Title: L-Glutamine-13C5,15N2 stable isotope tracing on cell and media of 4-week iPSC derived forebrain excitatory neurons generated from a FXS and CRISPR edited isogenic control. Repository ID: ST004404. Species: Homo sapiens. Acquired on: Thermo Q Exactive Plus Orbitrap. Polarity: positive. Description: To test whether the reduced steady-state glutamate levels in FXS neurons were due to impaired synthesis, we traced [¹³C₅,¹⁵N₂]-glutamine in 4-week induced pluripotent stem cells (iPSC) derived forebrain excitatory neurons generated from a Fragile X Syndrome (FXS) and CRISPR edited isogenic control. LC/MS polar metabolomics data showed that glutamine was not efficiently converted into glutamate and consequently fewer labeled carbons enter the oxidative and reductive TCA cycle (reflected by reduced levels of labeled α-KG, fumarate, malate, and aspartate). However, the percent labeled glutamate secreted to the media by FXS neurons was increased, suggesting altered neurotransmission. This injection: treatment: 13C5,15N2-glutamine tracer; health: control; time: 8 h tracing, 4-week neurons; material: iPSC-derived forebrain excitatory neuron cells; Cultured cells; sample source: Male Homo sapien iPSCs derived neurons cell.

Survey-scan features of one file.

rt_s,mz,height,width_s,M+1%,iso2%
84,222.149,3.0e4,17,-,-
86,120.102,5.1e4,111,-,-
86,160.901,3.9e4,23,-,-
86,174.149,3.3e4,17,-,-
86,306.072,3.2e4,22,-,-
86,200.165,3.2e4,39,-,-
86,125.038,2.9e4,12,-,-
87,127.062,4.6e4,52,-,-
87,256.263,3.4e4,16,-,-
87,132.081,3.1e4,7,-,-
87,218.103,2.8e4,32,-,-
89,73.085,3.7e4,33,-,-
89,154.072,3.6e4,44,-,-
89,156.113,3.6e4,45,-,-
89,261.110,3.3e4,35,-,-
90,224.114,6.5e4,29,-,-
90,201.123,3.2e4,13,-,-
90,262.144,2.9e4,16,-,-
90,114.111,2.9e4,15,-,-
92,234.918,5.6e4,86,-,-
92,71.061,4.4e4,35,-,-
92,122.060,4.2e4,35,-,-
92,340.315,3.8e4,19,-,-
92,116.082,3.4e4,25,-,-
92,232.170,3.4e4,19,-,-
92,111.075,3.2e4,13,-,-
92,108.064,3.1e4,9,-,-
92,235.180,3.1e4,16,-,-
92,98.985,3.1e4,31,-,-
92,160.116,2.9e4,17,-,-
93,130.123,2.2e5,96,-,-
93,280.121,7.6e4,31,-,-
93,113.091,4.4e4,54,-,-
93,166.123,4.1e4,39,-,-
93,204.124,3.9e4,28,-,-
93,187.098,3.7e4,25,-,-
93,180.077,3.5e4,9,-,-
93,125.091,3.4e4,12,-,-
93,186.185,3.3e4,29,-,-
95,101.035,5.0e4,91,-,-
95,208.133,3.8e4,36,-,-
95,173.082,3.3e4,29,-,-
95,332.185,2.9e4,9,-,-
95,123.075,2.9e4,13,-,-
96,85.040,5.1e4,68,-,-
96,87.045,3.7e4,32,-,-
96,133.101,3.5e4,16,-,-
96,144.077,3.4e4,33,-,-
96,772.273,3.3e4,20,-,-
96,233.078,3.0e4,38,-,-
96,119.061,2.9e4,15,-,-
96,151.062,2.7e4,9,-,-
98,211.181,1.9e5,71,-,-
98,211.144,3.1e4,13,-,-
98,336.311,2.8e4,15,-,-
99,127.087,6.0e5,89,-,-
99,96.056,6.8e4,48,-,-
99,116.090,4.5e4,28,-,-
99,171.138,4.3e4,35,-,-
99,159.100,4.2e4,39,-,-
99,124.112,3.4e4,22,-,-
99,162.091,2.9e4,15,-,-
99,846.291,2.8e4,13,-,-
100,161.082,5.4e4,67,-,-
100,95.024,3.4e4,39,-,-
100,194.129,3.0e4,9,-,-
100,551.632,2.7e4,12,-,-
100,822.752,2.6e4,9,-,-
100,172.146,2.5e4,15,-,-
102,222.099,4.2e4,20,-,-
102,135.081,3.4e4,32,-,-
102,252.025,3.3e4,49,-,-
102,156.991,3.2e4,7,-,-
103,185.201,1.1e5,38,-,-
103,98.080,4.5e4,54,-,-
103,96.064,4.1e4,15,-,-
103,154.061,3.9e4,12,-,-
103,117.091,3.9e4,32,-,-
103,173.165,3.4e4,10,-,-
103,212.105,3.3e4,13,-,-
103,225.196,3.2e4,19,-,-
103,680.480,2.8e4,7,-,-
105,81.070,3.9e4,35,-,-
106,237.164,3.6e4,17,-,-
106,209.154,3.2e4,10,-,-
108,155.093,4.2e4,67,-,-
109,144.113,3.6e4,25,-,-
109,178.086,2.9e4,16,-,-
109,74.080,2.4e4,9,-,-
112,232.119,4.1e4,57,-,-
115,225.060,1.2e5,10,-,-
115,86.359,6.6e4,6,-,-
115,94.583,5.6e4,6,-,-
115,708.511,4.6e4,22,-,-
116,355.070,7.1e5,12,29,13
116,686.180,5.7e5,9,66,53
116,760.198,4.6e5,10,-,-
116,322.078,4.6e5,13,-,-
116,612.163,4.5e5,7,57,47
116,761.200,3.8e5,10,68,35
116,834.217,3.7e5,10,71,68
116,998.289,3.3e5,10,63,-
116,248.059,3.1e5,13,-,-
116,480.157,2.8e5,10,47,29
116,308.026,2.6e5,12,-,-
116,429.089,2.2e5,13,-,-
116,382.044,1.9e5,13,-,-
116,224.063,1.6e5,12,-,-
116,78.023,1.4e5,10,-,-
116,86.248,1.2e5,10,-,-
116,503.108,1.1e5,13,-,-
116,298.082,1.0e5,12,-,-
116,323.077,9.8e4,7,-,-
116,299.079,9.5e4,6,-,-
116,94.472,8.5e4,9,-,-
116,538.146,7.8e4,7,-,-
116,250.038,7.6e4,10,-,-
116,462.147,7.3e4,12,-,-
116,268.978,7.0e4,9,-,-
116,225.043,6.9e4,10,-,-
116,324.075,6.3e4,9,-,-
116,102.696,6.2e4,7,-,-
116,539.145,6.0e4,6,-,-
118,297.082,6.6e5,10,-,-
118,463.131,6.2e5,10,43,22
118,519.139,3.9e5,10,38,25
118,190.072,3.6e5,10,-,-
118,114.074,3.5e5,12,-,-
118,281.050,2.4e5,10,-,-
118,466.175,2.3e5,6,-,-
118,299.062,1.9e5,12,-,-
118,149.045,1.6e5,9,-,-
118,419.316,1.4e5,7,-,-
118,449.149,9.7e4,6,-,-
118,667.176,7.8e4,6,-,-
119,521.119,9.1e4,7,-,-
119,593.158,7.5e4,9,-,-
121,113.060,3.8e5,14,-,-
121,421.317,2.6e5,7,-,-
121,416.228,2.3e5,10,-,-
121,908.238,2.1e5,13,73,75
121,449.349,1.7e5,9,-,-
121,131.061,8.7e4,9,-,-
122,318.191,2.9e5,9,-,-
122,91.055,2.8e5,6,-,-
122,445.233,2.6e5,10,-,-
122,460.269,2.0e5,10,-,-
122,147.065,1.9e5,11,-,-
122,76.022,1.5e5,16,-,-
122,507.184,9.9e4,9,-,-
122,301.165,8.7e4,6,-,-
122,984.256,8.2e4,7,-,-
122,172.112,5.1e4,13,-,-
124,118.065,6.4e5,11,-,-
124,430.203,5.1e5,10,33,-
124,508.181,4.4e5,11,25,-
124,281.102,4.4e5,10,-,-
124,369.169,4.3e5,10,18,-
124,409.162,1.5e5,10,-,-
124,412.180,1.4e5,9,-,-
124,119.049,1.4e5,11,-,-
124,429.206,1.3e5,9,-,-
124,129.055,1.3e5,14,-,-
125,413.176,6.8e5,10,22,-
125,316.212,3.2e5,10,-,-
125,474.249,2.5e5,9,-,-
125,425.136,2.4e5,11,-,-
125,458.234,1.7e5,11,-,-
125,446.217,1.5e5,10,-,-
125,486.285,1.5e5,9,-,-
125,615.182,1.4e5,17,-,-
125,162.091,1.1e5,16,-,-
125,123.117,1.1e5,24,-,-
125,241.143,1.0e5,7,-,-
125,181.122,9.3e4,14,-,-
125,982.258,8.6e4,12,-,-
125,83.050,8.5e4,24,-,-
125,217.064,8.4e4,10,-,-
125,103.055,8.1e4,9,-,-
125,536.144,6.2e4,10,-,-
126,492.126,3.4e5,10,-,-
126,265.047,2.3e5,10,-,-
126,405.088,1.9e5,10,-,-
126,536.208,1.7e5,11,-,-
126,401.159,1.5e5,11,-,-
126,91.782,1.3e5,7,-,-
126,514.108,1.1e5,9,-,-
126,411.096,9.4e4,6,-,-
126,332.207,8.9e4,6,-,-
126,135.081,7.4e4,39,-,-
126,84.246,6.8e4,24,-,-
128,687.203,6.0e5,24,38,14
128,85.077,2.9e5,208,-,-
128,255.159,2.4e5,10,-,-
128,195.138,1.5e5,10,-,-
128,211.133,1.4e5,11,-,-
128,300.217,1.4e5,7,-,-
128,111.081,1.3e5,17,-,-
128,272.186,1.3e5,9,-,-
128,125.096,1.0e5,20,-,-
128,167.107,9.4e4,30,-,-
128,107.086,8.7e4,19,-,-
128,99.081,8.1e4,11,-,-
128,153.091,8.0e4,24,-,-
128,98.985,5.8e4,9,-,-
129,448.233,6.1e5,9,24,-
129,240.181,6.0e5,9,-,-
129,761.222,4.1e5,27,48,-
129,420.202,3.0e5,11,31,-
129,284.207,2.5e5,9,-,-
129,279.093,1.6e5,16,-,-
129,223.154,1.6e5,9,-,-
131,403.175,4.6e5,10,28,-
131,430.301,1.4e5,10,-,-
131,320.207,8.4e4,9,-,-
131,264.159,8.1e4,7,-,-
131,239.128,6.4e4,29,-,-
131,147.055,5.7e4,16,-,-
131,185.129,5.1e4,14,-,-
132,691.187,4.1e5,7,36,-
132,398.114,3.4e5,7,-,-
132,386.275,2.0e5,9,-,-
132,189.069,1.8e5,9,-,-
132,142.032,1.8e5,9,-,-
132,422.174,1.4e5,9,-,-
132,214.144,1.4e5,13,-,-
132,366.148,1.4e5,7,-,-
132,121.101,1.3e5,19,-,-
132,192.102,1.2e5,13,-,-
132,425.157,1.0e5,7,-,-
132,99.044,8.8e4,17,-,-
132,128.090,8.8e4,167,-,-
132,306.191,8.4e4,14,-,-
132,395.044,8.3e4,9,-,-
132,227.128,7.7e4,16,-,-
132,346.222,6.9e4,16,-,-
132,663.454,6.3e4,14,-,-
132,115.070,6.1e4,112,-,-
132,246.170,6.0e4,7,-,-
134,832.240,6.2e5,33,83,70
134,352.132,5.5e5,10,19,-
134,123.081,4.0e5,14,-,-
134,379.070,3.7e5,13,20,-
134,307.111,3.1e5,17,-,-
134,438.169,2.8e5,7,-,-
134,416.285,2.4e5,9,-,-
134,97.065,2.1e5,16,-,-
134,161.042,1.3e5,7,-,-
134,713.168,1.3e5,7,-,-
134,169.086,1.1e5,16,-,-
134,115.076,1.0e5,19,-,-
134,836.240,9.9e4,26,-,-
134,460.312,9.0e4,9,-,-
134,163.112,8.6e4,13,-,-
134,139.112,8.5e4,16,-,-
134,434.211,7.8e4,6,-,-
134,141.091,6.9e4,20,-,-
134,763.219,6.0e4,20,-,-
134,179.107,6.0e4,16,-,-
134,365.207,5.8e4,19,-,-
134,81.070,5.8e4,16,-,-
135,372.259,3.7e5,10,18,-
135,907.260,2.3e5,86,-,-
135,490.244,1.5e5,10,-,-
135,352.233,1.4e5,10,-,-
135,273.091,1.3e5,14,-,-
135,150.091,9.8e4,13,-,-
135,137.096,8.3e4,17,-,-
137,360.201,4.0e5,10,19,-
137,95.086,1.2e5,26,-,-
137,909.258,1.1e5,73,-,-
137,353.048,1.0e5,7,-,-
137,234.185,5.1e4,12,-,-
137,191.180,5.1e4,9,-,-
137,401.052,4.6e4,6,-,-
138,328.233,1.6e5,9,-,-
138,402.270,1.5e5,7,-,-
138,331.108,1.3e5,7,-,-
138,287.081,9.7e4,9,-,-
138,183.102,7.5e4,23,-,-
139,358.243,2.7e5,10,-,-
139,432.280,2.0e5,10,-,-
139,198.185,1.2e5,7,-,-
139,209.138,1.1e5,12,-,-
139,476.307,9.6e4,9,-,-
139,243.207,8.3e4,7,-,-
139,208.170,5.2e4,9,-,-
139,181.097,4.6e4,10,-,-
141,906.259,2.6e5,85,-,-
141,193.144,2.3e5,10,-,-
141,289.249,1.1e5,6,-,-
141,163.133,6.2e4,12,-,-
141,910.255,5.2e4,10,-,-
142,462.212,4.2e5,9,31,-
142,309.148,3.8e5,9,-,-
142,165.031,3.7e5,10,-,-
142,417.154,3.3e5,7,26,-
142,388.254,2.7e5,9,-,-
142,314.217,2.4e5,9,-,-
142,434.181,2.1e5,7,-,-
142,171.186,1.6e5,26,-,-
142,297.191,1.5e5,9,-,-
142,206.058,1.3e5,7,-,-
142,200.128,1.3e5,16,-,-
142,182.058,1.1e5,7,-,-
142,117.066,8.6e4,138,-,-
142,191.093,8.6e4,153,-,-
142,190.090,8.1e4,6,-,-
142,117.091,7.3e4,9,-,-
142,212.033,6.2e4,9,-,-
142,331.130,5.3e4,6,-,-
142,398.233,5.2e4,7,-,-
144,908.259,1.7e5,69,-,-
144,408.160,1.6e5,9,-,-
144,327.201,1.1e5,6,-,-
144,439.137,1.0e5,7,-,-
144,187.144,1.0e5,24,-,-
144,251.139,9.5e4,10,-,-
144,285.124,7.2e4,10,-,-
144,405.199,6.1e4,12,-,-
144,198.128,4.4e4,10,-,-
145,186.113,3.4e5,20,-,-
145,344.228,3.3e5,9,-,-
145,230.175,1.6e5,16,-,-
145,317.150,1.2e5,6,-,-
145,396.159,9.9e4,6,-,-
145,274.165,7.2e4,9,-,-
145,183.113,4.6e4,46,-,-
147,184.061,4.7e5,7,-,-
147,300.202,4.0e5,7,-,-
147,283.175,3.5e5,6,-,-
147,212.165,2.7e5,7,-,-
147,297.102,1.8e5,7,-,-
147,168.102,6.1e4,37,-,-
147,197.129,5.9e4,20,-,-
147,113.091,4.8e4,9,-,-
148,353.116,6.5e5,7,-,-
148,180.102,5.0e5,9,-,-
148,261.069,5.0e5,7,-,-
148,265.129,3.8e5,9,-,-
148,478.162,3.4e5,6,-,-
148,550.162,3.2e5,6,-,-
148,500.185,3.0e5,4,-,-
148,274.107,2.6e5,6,-,-
148,190.050,2.6e5,40,-,-
148,736.225,2.5e5,4,-,-
148,628.253,2.5e5,6,-,-
148,340.259,2.1e5,7,-,-
148,176.074,2.0e5,4,-,-
148,256.175,1.9e5,6,-,-
148,198.149,1.9e5,12,-,-
148,279.134,1.8e5,9,-,-
148,460.218,1.7e5,6,-,-
148,453.343,1.6e5,7,-,-
148,232.097,1.4e5,6,-,-
148,231.170,1.2e5,6,-,-
148,140.107,1.2e5,14,-,-
148,208.046,1.2e5,6,-,-
148,201.160,9.2e4,17,-,-
148,281.149,9.2e4,6,-,-
148,204.123,9.0e4,13,-,-
148,228.123,8.2e4,26,-,-
148,212.128,6.7e4,6,-,-
148,230.139,6.1e4,20,-,-
149,240.123,5.8e5,6,-,-
149,239.106,4.6e5,10,-,-
149,283.165,3.7e5,7,-,-
149,360.134,2.9e5,7,-,-
149,402.212,2.7e5,6,-,-
149,617.169,1.8e5,7,-,-
149,306.124,1.7e5,14,-,-
149,174.149,1.5e5,13,-,-
149,195.088,1.1e5,14,-,-
149,265.112,1.0e5,26,-,-
149,283.112,9.6e4,10,-,-
149,261.121,9.1e4,23,-,-
149,313.176,8.8e4,33,-,-
149,240.143,7.6e4,14,-,-
149,213.160,7.5e4,89,-,-
149,89.060,7.0e4,45,-,-
149,184.133,6.9e4,17,-,-
149,208.133,4.1e4,23,-,-
151,497.159,3.0e5,19,25,-
151,611.160,2.0e5,7,-,-
151,563.221,1.7e5,9,-,-
151,115.095,1.6e5,20,-,-
151,758.259,1.5e5,17,-,-
151,212.091,1.1e5,16,-,-
151,133.086,9.9e4,14,-,-
151,128.791,9.2e4,10,-,-
151,541.165,7.0e4,17,-,-
151,145.076,5.8e4,7,-,-
151,107.086,5.1e4,14,-,-
152,748.239,1.8e5,32,-,-
152,142.123,1.5e5,50,-,-
152,229.118,8.5e4,32,-,-
152,140.038,5.9e4,55,-,-
152,194.037,5.6e4,9,-,-
152,130.098,5.2e4,39,-,-
154,330.191,6.1e4,13,-,-
